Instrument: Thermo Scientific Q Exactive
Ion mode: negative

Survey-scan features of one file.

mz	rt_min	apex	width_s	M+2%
166.040	2.63	1.3e6	13	-
129.055	2.63	7.8e5	7	-
433.066	2.63	7.6e5	5	22
135.971	2.63	4.7e5	12	-
313.078	2.64	2.4e7	5	15
297.047	2.64	5.9e6	7	11
314.078	2.64	4.6e6	5	10
298.046	2.64	1.1e6	13	10
146.966	2.64	7.3e5	12	-
367.212	2.64	4.7e5	5	-
371.066	2.65	1.3e6	7	21
301.166	2.65	5.6e5	6	-
418.599	2.65	4.9e5	9	-
311.295	2.65	4.6e5	8	-
434.265	2.66	3.4e6	7	3
299.026	2.66	1.7e6	8	13
361.187	2.66	1.0e6	6	4
417.322	2.67	2.7e8	8	3
420.296	2.67	4.1e6	7	3
374.245	2.67	3.3e6	8	2
403.306	2.67	2.9e6	10	4
248.023	2.67	2.1e6	22	-
359.047	2.67	1.8e6	6	-
437.240	2.67	1.4e6	6	-
283.264	2.68	4.3e7	8	2
417.052	2.68	2.2e6	6	2
389.531	2.68	1.3e6	6	-
410.221	2.68	5.3e5	6	-
417.594	2.69	1.9e6	9	-
357.301	2.69	1.4e6	8	-
723.594	2.69	4.8e5	5	-
393.277	2.70	1.2e7	7	30
389.042	2.70	2.6e6	4	-
209.094	2.70	2.5e6	4	-
417.046	2.70	1.6e6	7	3
146.966	2.70	1.1e6	6	-
695.563	2.70	1.1e6	6	12
299.080	2.70	8.0e5	8	-
687.578	2.70	7.3e5	7	14
376.271	2.70	4.6e5	4	-
715.608	2.70	4.5e5	5	-
418.050	2.70	4.3e5	7	-
389.291	2.71	3.9e8	8	3
239.059	2.71	1.1e8	8	10
223.028	2.71	4.7e7	8	10
240.059	2.71	1.6e7	8	7
224.028	2.71	7.1e6	8	-
171.139	2.71	5.1e5	8	-
659.546	2.71	4.4e5	7	-
255.233	2.72	4.9e7	8	2
389.535	2.72	3.0e6	7	-
329.269	2.72	1.3e6	9	-
667.531	2.72	7.2e5	5	-
365.246	2.73	6.5e6	7	30
389.047	2.74	3.2e6	6	3
392.265	2.74	1.3e6	7	-
417.589	2.74	1.1e6	7	-
390.049	2.74	7.4e5	6	-
239.175	2.74	6.0e5	6	-
226.024	2.74	4.7e5	7	-
389.539	2.75	2.1e6	4	-
238.942	2.75	1.2e6	6	-
431.301	2.75	1.0e6	6	-
409.195	2.75	7.9e5	5	-
361.259	2.76	7.0e6	7	2
80.916	2.76	4.7e6	7	-
78.919	2.76	4.0e6	7	-
375.275	2.76	2.5e6	9	-
157.123	2.76	2.1e6	5	-
413.197	2.76	1.1e6	7	-
437.226	2.76	9.6e5	6	92
411.193	2.76	6.6e5	6	-
227.201	2.76	6.2e5	8	-
255.363	2.76	4.5e5	8	-
315.058	2.77	4.6e5	7	-
473.217	2.78	1.3e7	6	4
202.051	2.78	7.1e5	6	-
449.173	2.78	6.7e5	6	-
279.123	2.78	6.3e5	6	-
433.316	2.80	7.2e5	5	-
114.936	2.81	1.2e6	7	50
445.199	2.81	4.9e5	6	-
255.009	2.84	3.2e6	5	4
126.905	2.84	2.4e6	178	-
257.984	2.84	4.7e5	6	-
164.978	2.85	1.3e6	6	5
143.107	2.85	7.3e5	7	-
194.988	2.85	5.5e5	5	-
165.040	2.87	6.8e6	7	7
225.062	2.87	3.9e6	6	7
149.009	2.87	7.5e5	7	-
166.040	2.87	6.8e5	5	-
135.045	2.88	5.3e5	10	-
144.045	2.91	2.2e6	6	-
463.327	2.92	6.5e5	6	4
121.029	2.94	3.6e6	8	-
101.061	3.08	5.1e5	10	-
159.056	3.13	6.3e5	4	-
73.029	3.15	1.0e6	19	-
235.953	3.18	6.5e5	35	-
123.902	3.18	4.3e5	14	-
141.017	3.22	9.4e5	21	-
172.957	3.24	1.3e6	22	-
154.947	3.28	6.3e5	14	-
85.999	3.31	2.5e6	24	-
116.934	3.31	5.5e5	29	-
114.936	3.34	1.3e6	28	-
169.849	3.35	4.4e5	17	-
78.919	3.37	3.0e6	21	-
252.884	3.38	6.2e5	17	-
254.882	3.38	6.2e5	17	-
75.008	3.38	5.6e5	32	-
142.917	3.38	5.5e5	21	-
157.997	3.38	5.4e5	2	-
80.917	3.39	3.4e6	22	-
140.919	3.39	5.1e5	21	-
163.040	3.42	5.3e5	20	-
157.997	3.44	6.6e5	7	-
158.124	3.44	5.5e5	5	-
155.061	3.46	6.2e5	27	-
157.998	3.47	7.2e5	5	-
158.061	3.50	5.4e7	26	1
130.066	3.50	1.3e6	25	-
144.045	3.57	1.3e7	24	-
157.997	3.57	6.5e5	6	-
145.049	3.60	1.3e6	24	-
158.124	3.62	5.2e5	7	-
129.055	3.63	3.2e6	20	1
283.264	3.64	4.6e6	18	-
284.267	3.68	8.5e5	17	-
157.998	3.68	4.5e5	8	-
164.035	3.80	4.3e5	12	-
255.233	3.88	1.0e7	19	1
227.201	4.06	1.4e6	16	-
213.051	4.06	1.1e6	22	-
249.051	4.06	7.3e5	17	-
119.017	4.16	2.9e6	88	3
160.040	4.16	1.7e6	17	-
162.056	4.16	1.2e6	11	-
76.970	4.16	9.7e5	88	-
94.980	4.18	8.1e6	87	-
101.024	4.18	6.0e6	14	1
293.176	4.18	5.0e6	29	1
209.095	4.18	4.2e6	9	-
199.170	4.18	2.0e6	10	-
89.024	4.21	7.8e5	16	-
159.056	4.21	4.7e5	14	-
203.082	4.21	4.4e5	9	-
169.098	4.23	3.1e6	7	8
155.002	4.23	2.7e6	96	4
142.087	4.23	2.3e6	7	-
171.139	4.23	1.9e6	6	-
217.062	4.23	1.3e6	6	-
163.076	4.23	1.1e6	6	-
148.040	4.23	1.0e6	22	-
333.091	4.23	7.8e5	7	-
115.040	4.23	7.1e5	11	5
83.025	4.23	7.1e5	88	-
186.103	4.23	5.8e5	223	-
179.038	4.23	5.6e5	114	-
269.212	4.23	5.4e5	7	-
80.917	4.23	4.4e5	16	-
173.072	4.23	4.3e5	7	-
190.051	4.25	1.4e7	6	4
174.056	4.25	1.2e7	6	-
121.029	4.25	8.6e6	6	-
157.123	4.25	7.2e6	6	-
218.046	4.25	5.9e6	6	-
130.066	4.25	3.2e6	6	-
172.040	4.25	3.1e6	7	-
143.107	4.25	3.1e6	7	-
135.045	4.25	2.5e6	9	2
146.061	4.25	1.9e6	6	-
171.056	4.25	1.2e6	16	-
149.060	4.25	1.1e6	6	-
136.040	4.25	7.2e5	6	-
229.044	4.25	6.3e5	4	-
87.009	4.25	5.8e5	9	-
146.024	4.25	5.5e5	17	-
254.022	4.25	5.3e5	4	-
219.077	4.28	2.2e6	7	-
145.040	4.28	1.3e6	6	-
129.092	4.28	9.6e5	6	-
116.050	4.28	6.7e5	6	-
766.539	4.28	5.3e5	6	-
164.035	4.28	5.2e5	7	-
156.030	4.28	4.7e5	7	-
95.025	4.30	8.8e6	6	-
241.073	4.30	4.9e6	6	-
115.076	4.30	1.2e6	9	-
182.046	4.30	1.0e6	6	-
247.120	4.30	1.0e6	6	-
152.035	4.30	8.5e5	6	-
101.061	4.30	8.1e5	15	-
265.075	4.30	6.4e5	7	-
267.090	4.30	4.5e5	7	-
87.045	4.30	4.3e5	124	-
114.936	4.33	9.9e5	133	-
116.934	4.33	4.6e5	129	-
172.958	4.40	9.1e5	65	-
216.078	4.50	6.9e5	41	-
135.971	4.50	4.6e5	171	-
121.040	4.52	3.1e6	7	-
172.088	4.52	6.5e5	43	-
154.947	4.57	4.5e5	66	-
73.029	4.69	8.2e5	160	-
135.045	4.87	5.5e5	27	-
135.045	5.09	6.0e5	10	-
158.046	5.14	6.3e5	13	-
141.017	5.31	7.0e5	89	-
135.045	5.33	5.9e5	77	-
208.934	5.46	6.7e5	21	-
345.087	5.51	5.5e5	50	-
134.894	5.63	5.2e5	19	-
330.919	5.66	4.4e5	16	42
150.056	6.47	6.9e6	33	-
138.056	6.47	1.1e6	35	-
122.061	6.47	7.7e5	33	-
168.066	6.50	2.3e7	33	1
204.043	6.50	5.2e6	35	33
166.051	6.50	1.6e6	39	-
243.081	6.57	5.3e5	103	-
118.041	6.64	8.9e5	49	-
90.019	6.67	5.6e5	51	-
293.176	6.69	2.6e6	39	1
136.052	6.71	8.4e5	51	-
329.152	6.71	6.3e5	40	32
183.060	6.79	1.0e6	52	-
154.062	6.79	5.1e5	52	-
165.078	6.98	6.8e5	19	-
201.055	7.03	8.1e5	20	32
123.902	7.12	2.3e6	46	-
125.900	7.12	8.0e5	65	-
132.868	7.15	9.9e5	19	-
134.865	7.15	5.2e5	23	-
327.486	7.31	7.6e5	29	-
460.992	7.31	6.5e5	30	-
108.920	7.39	9.5e5	30	-
358.980	7.39	6.2e5	27	-
330.481	7.41	1.4e6	32	-
462.989	7.41	1.1e6	30	-
246.982	7.41	9.3e5	32	-
409.986	7.41	9.0e5	27	-
357.981	7.41	8.6e5	29	-
407.989	7.41	5.8e5	27	-
515.992	7.41	5.3e5	27	-
499.656	7.41	5.0e5	27	-
381.488	7.41	4.4e5	27	-
353.987	7.43	4.9e5	32	-
142.973	7.46	8.4e6	32	-
70.946	7.46	6.0e6	32	-
193.979	7.46	5.5e6	34	-
89.970	7.46	3.5e6	30	-
123.949	7.46	1.6e6	29	-
106.923	7.46	9.9e5	29	-
74.940	7.46	8.4e5	32	-
127.943	7.46	5.2e5	30	-
140.976	7.48	8.6e6	32	-
195.976	7.48	7.3e6	33	-
87.972	7.48	5.0e6	29	-
72.943	7.48	4.5e6	32	-
144.970	7.48	2.8e6	32	-
329.483	7.48	1.9e6	30	-
248.979	7.48	1.6e6	30	-
125.946	7.48	1.6e6	29	-
303.980	7.48	1.5e6	30	-
355.984	7.48	1.5e6	29	-
250.976	7.48	1.0e6	32	-
464.986	7.48	8.4e5	29	-
299.986	7.48	8.2e5	30	-
199.970	7.48	8.1e5	32	-
383.485	7.48	6.7e5	27	-
498.990	7.48	6.0e5	27	38
463.988	7.48	6.0e5	27	-
461.991	7.48	5.2e5	29	-
436.488	7.48	4.4e5	27	-
197.973	7.50	3.6e6	34	-
301.983	7.50	1.9e6	30	-
328.484	7.50	1.5e6	29	-
356.983	7.50	1.5e6	30	-
354.986	7.50	1.4e6	29	-
331.480	7.50	8.4e5	30	-
91.967	7.50	5.8e5	30	-
305.977	7.50	5.6e5	30	-
382.486	7.50	5.5e5	27	-
498.325	7.50	5.1e5	27	74
408.988	7.50	4.5e5	27	-
490.489	7.50	4.4e5	27	-
411.983	7.50	4.3e5	27	26
101.024	7.58	1.3e6	9	-
103.040	7.58	8.1e5	9	-
73.029	7.63	9.4e5	106	-
125.900	7.65	2.2e6	17	-
92.928	7.65	1.4e6	64	-
94.925	7.65	1.0e6	55	-
218.093	7.65	4.6e5	38	-
279.039	7.67	2.0e6	7	32
330.919	7.67	4.3e5	20	35
234.048	7.70	2.5e6	15	-
134.894	7.70	2.4e6	70	-
190.037	7.70	1.0e6	29	-
205.050	7.70	8.6e5	38	-
136.891	7.70	7.9e5	69	-
155.911	7.70	6.1e5	10	81
134.047	7.70	5.9e5	138	-
154.062	7.70	5.8e5	26	-
173.004	7.70	5.0e5	35	-
195.088	7.70	4.6e5	9	-
187.039	7.70	4.4e5	15	-
150.056	7.70	4.3e5	17	-
128.999	7.70	4.2e5	17	-
219.037	7.72	1.2e7	20	33
126.905	7.72	1.9e6	7	-
114.936	7.72	1.9e6	75	50
183.060	7.72	1.2e6	28	-
118.041	7.72	1.1e6	26	-
136.051	7.72	9.8e5	26	-
218.034	7.72	9.6e5	20	-
236.045	7.72	8.1e5	15	-
90.019	7.72	6.4e5	28	-
243.081	7.72	5.5e5	25	-
182.930	7.75	1.2e6	15	45
92.034	7.75	4.6e5	29	-
168.066	7.77	1.6e6	16	-
209.949	7.79	1.4e6	14	14
157.123	7.79	4.4e5	89	-
126.905	7.82	2.1e6	76	-
167.836	7.82	5.5e5	22	-
169.833	7.82	4.4e5	22	-
142.051	7.87	1.3e6	13	-
98.061	7.87	5.4e5	13	-
208.934	7.92	8.3e5	47	-
125.900	7.94	2.0e6	41	-
246.056	7.96	7.9e5	45	-
157.036	8.04	5.2e5	9	-
205.098	8.18	1.3e6	9	-
171.114	8.58	2.4e6	9	1
119.947	8.60	5.4e5	140	-
144.103	8.60	5.0e5	13	-
89.024	8.63	5.6e6	40	1
103.040	8.65	1.2e7	12	1
125.900	8.75	1.7e6	10	-
171.114	8.82	1.4e6	11	-
203.082	8.92	2.2e7	11	1
116.050	8.92	7.2e5	13	-
261.041	8.92	5.6e5	13	34
164.138	8.94	2.3e6	6	-
260.059	8.96	7.4e5	15	-
164.071	8.99	2.1e8	15	-
147.045	8.99	8.0e6	15	1
123.902	8.99	5.0e6	96	-
125.900	8.99	2.0e6	49	-
114.936	8.99	1.7e6	10	-
165.069	8.99	7.2e5	17	12
127.897	8.99	7.1e5	28	-
329.150	8.99	5.9e5	11	8
246.074	9.01	1.5e6	21	-
351.132	9.01	6.8e5	14	-
116.928	9.01	6.7e5	50	-
222.030	9.01	6.0e5	17	33
126.905	9.06	1.6e6	10	-
267.094	9.06	4.8e5	8	-
164.005	9.08	2.6e6	13	-
114.936	9.08	1.7e6	18	-
124.984	9.08	5.8e5	11	-
281.099	9.22	7.3e6	18	1
437.213	9.22	6.0e6	7	2
254.080	9.22	4.5e6	17	33
218.205	9.22	7.7e5	6	-
220.107	9.22	6.6e5	21	-
88.040	9.22	5.9e5	18	-
322.077	9.24	5.0e5	20	-
218.000	9.27	6.5e5	20	-
164.005	9.32	6.0e5	7	-
130.135	9.34	2.1e6	8	-
218.002	9.34	4.9e5	18	-
218.103	9.39	7.5e7	20	-
146.082	9.41	9.7e5	20	-
116.928	9.41	6.0e5	8	-
131.084	9.43	1.6e6	15	-
130.087	9.45	4.7e8	14	-
212.090	9.45	2.5e6	20	-
283.164	9.45	1.4e6	14	-
261.182	9.45	1.1e6	11	-
357.109	9.45	7.6e5	15	-
119.017	9.48	2.6e6	56	-
94.980	9.48	2.2e6	60	-
293.176	9.48	1.8e6	22	1
226.075	9.48	1.6e6	15	4
73.029	9.48	4.8e5	10	-
221.800	9.48	4.7e5	14	-
188.046	9.48	4.3e5	14	-
288.076	9.50	9.0e5	21	-
212.834	9.50	4.8e5	15	-
130.134	9.55	3.8e6	11	-
130.040	9.55	2.9e6	21	-
190.037	9.55	2.2e6	48	-
160.061	9.69	9.8e5	10	-
157.098	9.74	4.6e5	13	-
172.957	9.78	5.3e5	44	-
